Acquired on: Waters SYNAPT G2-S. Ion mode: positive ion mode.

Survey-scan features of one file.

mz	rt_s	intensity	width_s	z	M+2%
126.085	578	1.8e2	20	-	-
188.119	578	1.8e2	23	-	-
316.184	578	1.7e2	36	-	-
282.222	582	1.0e3	104	-	-
250.179	582	9.4e2	31	-	-
199.182	582	7.8e2	28	-	-
843.746	582	7.2e2	31	-	-
200.863	582	5.9e2	76	-	-
193.132	582	4.7e2	191	-	-
152.119	582	4.5e2	68	-	-
624.847	582	4.0e2	68	-	-
349.185	582	3.9e2	36	-	-
702.858	582	3.5e2	60	-	-
161.019	582	2.9e2	90	-	-
162.129	582	2.5e2	39	-	-
257.100	582	2.4e2	95	-	-
158.965	586	2.4e3	163	-	-
362.926	586	1.7e3	103	-	-
242.926	586	1.2e3	56	-	-
378.900	586	6.3e2	67	-	-
353.268	586	4.9e2	32	-	-
181.097	586	3.9e2	24	-	-
361.147	586	3.1e2	134	-	-
298.245	586	2.6e2	43	-	-
172.097	586	2.2e2	31	-	-
436.857	586	2.1e2	44	-	-
163.124	586	2.0e2	72	-	-
259.094	586	1.8e2	28	-	-
349.271	591	8.5e2	24	-	-
294.939	591	5.1e2	67	-	-
274.172	591	4.0e2	72	-	-
309.207	591	3.5e2	52	-	-
299.183	591	3.2e2	78	-	-
287.147	591	3.2e2	112	-	-
634.881	591	3.1e2	23	-	-
456.837	591	2.9e2	80	-	-
279.157	591	2.6e2	147	-	-
760.820	591	2.6e2	52	-	-
415.276	591	2.1e2	23	-	-
447.904	591	2.0e2	67	-	-
